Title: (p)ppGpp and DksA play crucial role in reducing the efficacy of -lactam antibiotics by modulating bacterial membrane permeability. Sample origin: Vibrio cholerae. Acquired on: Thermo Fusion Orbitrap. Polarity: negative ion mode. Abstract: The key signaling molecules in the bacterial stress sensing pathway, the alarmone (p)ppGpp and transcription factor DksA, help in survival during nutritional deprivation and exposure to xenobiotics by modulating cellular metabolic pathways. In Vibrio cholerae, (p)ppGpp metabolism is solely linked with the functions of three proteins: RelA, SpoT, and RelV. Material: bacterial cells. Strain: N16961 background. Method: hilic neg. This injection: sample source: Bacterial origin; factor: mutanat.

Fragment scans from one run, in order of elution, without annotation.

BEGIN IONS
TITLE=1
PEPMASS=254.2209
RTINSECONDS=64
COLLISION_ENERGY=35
254.2204 100
59.0135 2
END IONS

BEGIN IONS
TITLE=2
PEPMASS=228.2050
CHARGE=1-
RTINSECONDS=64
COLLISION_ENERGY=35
228.2047 100
227.2013 12
END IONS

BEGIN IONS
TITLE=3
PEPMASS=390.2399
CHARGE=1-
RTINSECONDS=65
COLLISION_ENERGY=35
59.0135 100
390.2393 45
60.0169 8
175.0144 5
372.2288 4
248.1036 3
305.1740 2
END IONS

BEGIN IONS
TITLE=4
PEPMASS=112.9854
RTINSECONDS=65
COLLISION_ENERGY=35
68.9954 100
END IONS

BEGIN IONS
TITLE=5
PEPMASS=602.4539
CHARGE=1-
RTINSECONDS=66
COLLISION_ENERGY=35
374.2444 100
227.2013 27
375.2476 6
END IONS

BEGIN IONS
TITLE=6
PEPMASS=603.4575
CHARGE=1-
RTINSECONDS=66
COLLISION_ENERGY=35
375.2477 100
374.2444 81
227.2013 32
228.2046 18
376.2502 4
177.0553 2
END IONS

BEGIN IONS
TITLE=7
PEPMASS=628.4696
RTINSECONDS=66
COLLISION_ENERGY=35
374.2444 100
253.2169 35
375.2477 6
END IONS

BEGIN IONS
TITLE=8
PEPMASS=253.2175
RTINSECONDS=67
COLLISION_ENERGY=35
253.2169 100
END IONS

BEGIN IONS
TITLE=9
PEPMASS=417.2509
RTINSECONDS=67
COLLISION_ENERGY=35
374.2444 100
59.0135 68
375.2477 10
END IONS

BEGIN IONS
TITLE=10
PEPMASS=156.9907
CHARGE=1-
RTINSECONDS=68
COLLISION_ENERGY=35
59.0135 100
END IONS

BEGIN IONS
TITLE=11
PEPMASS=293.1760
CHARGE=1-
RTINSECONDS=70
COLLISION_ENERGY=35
221.1543 100
236.1050 64
220.1465 61
61.9881 13
193.1591 11
192.1152 10
96.9595 10
293.1780 9
205.1229 9
233.1031 8
71.0133 7
249.1857 6
177.0915 6
59.0134 5
136.0888 4
222.1575 3
146.0897 3
122.9913 3
62.0348 3
149.8384 3
280.8587 3
106.0831 2
116.1436 2
END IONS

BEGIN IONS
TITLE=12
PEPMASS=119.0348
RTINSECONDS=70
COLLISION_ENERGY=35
59.0135 100
END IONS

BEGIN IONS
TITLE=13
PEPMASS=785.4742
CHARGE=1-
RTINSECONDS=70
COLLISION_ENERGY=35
253.2169 100
162.9391 37
410.2204 37
61.9880 34
150.0199 30
88.8919 27
692.8356 27
149.9990 26
603.9312 25
280.8434 25
150.0102 23
118.9956 22
381.4507 22
END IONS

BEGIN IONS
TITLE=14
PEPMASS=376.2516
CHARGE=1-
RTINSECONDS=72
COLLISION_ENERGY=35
376.2503 100
61.9880 44
59.0134 12
174.8578 8
187.2392 6
77.9734 6
209.7678 6
END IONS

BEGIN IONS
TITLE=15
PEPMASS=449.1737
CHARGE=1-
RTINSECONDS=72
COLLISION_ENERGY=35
61.9881 100
146.9652 23
304.0399 18
353.1997 15
145.9426 15
403.7944 14
113.0532 13
58.9350 13
END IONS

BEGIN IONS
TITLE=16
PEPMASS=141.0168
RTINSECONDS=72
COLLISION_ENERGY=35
59.0135 100
END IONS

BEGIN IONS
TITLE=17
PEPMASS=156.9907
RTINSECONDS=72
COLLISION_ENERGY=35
59.0135 100
END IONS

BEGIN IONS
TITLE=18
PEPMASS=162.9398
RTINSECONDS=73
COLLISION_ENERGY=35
61.9880 100
119.0861 2
END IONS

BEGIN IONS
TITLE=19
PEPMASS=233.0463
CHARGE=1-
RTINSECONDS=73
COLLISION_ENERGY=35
59.0135 100
61.9879 9
133.0647 4
END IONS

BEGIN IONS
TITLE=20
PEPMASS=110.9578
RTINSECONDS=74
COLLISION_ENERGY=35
95.9341 100
110.9576 80
77.8635 12
106.2121 11
105.6166 11
80.4490 11
76.3154 11
69.4337 10
71.9411 10
END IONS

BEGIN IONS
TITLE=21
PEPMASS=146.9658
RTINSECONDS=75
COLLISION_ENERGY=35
61.9880 100
END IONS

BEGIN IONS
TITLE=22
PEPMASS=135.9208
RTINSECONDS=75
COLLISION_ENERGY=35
61.9880 100
108.0448 5
112.0089 4
END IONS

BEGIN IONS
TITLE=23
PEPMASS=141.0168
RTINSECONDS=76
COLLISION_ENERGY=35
59.0135 100
END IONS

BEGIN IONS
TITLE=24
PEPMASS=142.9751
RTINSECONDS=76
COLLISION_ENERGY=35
59.0135 100
END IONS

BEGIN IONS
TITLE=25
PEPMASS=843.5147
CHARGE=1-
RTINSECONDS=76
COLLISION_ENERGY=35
255.2325 100
645.4489 46
253.2170 42
152.9955 40
78.9586 26
391.2250 20
281.2487 15
197.0559 9
557.1229 9
380.3695 8
758.1849 8
606.7256 8
318.1797 7
642.0475 7
805.0749 7
414.1759 6
336.1579 6
END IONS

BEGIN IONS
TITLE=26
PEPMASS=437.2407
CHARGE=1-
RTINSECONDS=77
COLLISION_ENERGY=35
61.9880 100
376.2511 6
377.2523 5
78.9587 2
375.2477 2
314.9615 2
59.0133 2
END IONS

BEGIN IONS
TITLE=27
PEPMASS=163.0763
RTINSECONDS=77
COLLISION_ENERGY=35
61.9879 100
78.7815 33
65.1801 33
51.0222 31
70.3595 31
94.0021 30
111.5340 30
57.5357 29
55.7355 28
END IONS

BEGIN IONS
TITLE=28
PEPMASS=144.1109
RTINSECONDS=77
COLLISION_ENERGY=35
59.0134 100
144.1101 98
61.9880 90
100.8824 67
75.0018 65
END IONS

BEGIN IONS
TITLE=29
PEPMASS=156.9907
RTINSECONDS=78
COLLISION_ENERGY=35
59.0135 100
END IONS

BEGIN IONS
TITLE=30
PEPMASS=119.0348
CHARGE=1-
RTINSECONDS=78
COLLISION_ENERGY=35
59.0135 100
END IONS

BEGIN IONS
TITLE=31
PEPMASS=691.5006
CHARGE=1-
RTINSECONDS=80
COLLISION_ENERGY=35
254.2203 100
253.2169 74
255.2326 62
256.2368 61
691.5032 37
255.2214 29
257.2392 17
140.0111 8
78.9584 8
227.2015 6
258.2421 5
196.0374 4
455.2888 4
454.2837 3
452.2771 3
488.7728 2
END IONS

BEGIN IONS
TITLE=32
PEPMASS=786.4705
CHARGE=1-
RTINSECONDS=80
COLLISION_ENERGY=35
253.2169 100
688.4903 35
255.2327 34
254.2206 4
196.0376 3
140.0115 3
78.9584 3
227.2012 2
689.4973 2
END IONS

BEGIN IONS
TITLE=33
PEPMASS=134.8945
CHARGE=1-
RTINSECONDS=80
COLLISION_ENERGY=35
134.8941 100
91.0548 71
99.9253 43
107.0498 31
END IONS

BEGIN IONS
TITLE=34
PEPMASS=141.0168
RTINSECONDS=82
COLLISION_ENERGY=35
59.0135 100
78.9183 3
END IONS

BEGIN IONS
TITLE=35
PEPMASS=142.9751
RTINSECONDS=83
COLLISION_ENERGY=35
59.0135 100
80.9163 3
END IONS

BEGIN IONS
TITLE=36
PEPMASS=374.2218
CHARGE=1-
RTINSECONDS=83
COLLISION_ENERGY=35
374.2209 100
232.1086 39
59.0133 37
289.1793 14
192.8998 12
290.1864 12
183.2217 10
68.9696 10
END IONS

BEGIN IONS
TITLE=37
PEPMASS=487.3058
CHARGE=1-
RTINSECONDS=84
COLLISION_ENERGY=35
487.3049 100
451.3289 3
149.0270 1
149.0332 1
169.1835 1
370.8212 1
102.9077 1
END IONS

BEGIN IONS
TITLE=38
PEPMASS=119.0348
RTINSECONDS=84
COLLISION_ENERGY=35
59.0135 100
END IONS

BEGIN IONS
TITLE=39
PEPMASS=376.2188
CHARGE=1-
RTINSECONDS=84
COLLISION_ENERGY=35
376.2191 100
59.0132 17
319.8191 14
END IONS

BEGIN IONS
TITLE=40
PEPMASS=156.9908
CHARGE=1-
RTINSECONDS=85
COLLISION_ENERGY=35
59.0135 100
END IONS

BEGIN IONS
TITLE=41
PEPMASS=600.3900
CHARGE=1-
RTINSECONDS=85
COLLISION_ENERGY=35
600.3890 100
227.2008 2
564.4122 2
253.2165 1
110.8982 1
112.8961 1
67.9629 1
317.6630 1
110.9101 1
78.9586 1
END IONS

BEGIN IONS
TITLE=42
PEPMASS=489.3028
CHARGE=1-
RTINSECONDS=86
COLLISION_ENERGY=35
489.3026 100
108.9014 3
357.3316 2
280.8868 2
110.8986 2
117.9012 2
447.4620 2
132.8998 2
73.0004 2
END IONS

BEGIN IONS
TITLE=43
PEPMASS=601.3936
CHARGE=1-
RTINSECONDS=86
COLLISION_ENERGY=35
601.3922 100
149.9995 5
150.0133 5
307.8895 5
449.8347 4
149.9853 4
78.9583 4
53.9248 4
119.0057 4
150.0066 4
108.9016 4
94.9041 4
409.6974 4
91.9818 3
178.1496 3
END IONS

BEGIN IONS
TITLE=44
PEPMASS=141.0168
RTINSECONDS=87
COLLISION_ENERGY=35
59.0135 100
78.9184 3
END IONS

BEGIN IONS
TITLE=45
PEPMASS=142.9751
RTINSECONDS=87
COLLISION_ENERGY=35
59.0135 100
80.9163 4
END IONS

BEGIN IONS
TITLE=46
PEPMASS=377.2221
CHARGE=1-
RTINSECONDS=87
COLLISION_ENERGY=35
110.8987 100
371.8351 71
262.9709 68
178.9427 66
94.9245 66
304.3448 65
221.2611 64
322.3570 63
149.1774 60
80.9738 58
END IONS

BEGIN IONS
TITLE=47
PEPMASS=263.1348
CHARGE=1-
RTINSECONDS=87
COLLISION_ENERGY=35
108.9014 100
107.8998 45
111.8823 42
187.8471 36
END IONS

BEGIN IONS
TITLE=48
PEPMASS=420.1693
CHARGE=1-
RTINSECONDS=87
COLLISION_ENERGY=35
80.9165 100
374.2441 26
78.9184 3
108.9015 2
END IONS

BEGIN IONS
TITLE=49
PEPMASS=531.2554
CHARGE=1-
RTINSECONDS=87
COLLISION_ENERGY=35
78.9185 100
108.9014 4
94.9244 3
330.7046 3
81.8917 3
64.9869 3
161.0437 3
220.0426 3
326.3615 3
73.0753 3
END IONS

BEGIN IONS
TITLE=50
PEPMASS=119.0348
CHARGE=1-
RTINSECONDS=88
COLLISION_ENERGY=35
59.0135 100
END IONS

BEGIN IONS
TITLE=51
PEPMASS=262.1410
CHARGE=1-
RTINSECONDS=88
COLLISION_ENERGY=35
95.3455 100
71.6826 99
168.5071 98
62.2470 96
163.9850 94
73.5109 93
139.3296 93
112.3200 91
139.7357 91
236.3980 89
89.2475 89
228.1404 87
70.4193 87
80.3372 84
54.8626 84
177.6726 83
237.2408 81
END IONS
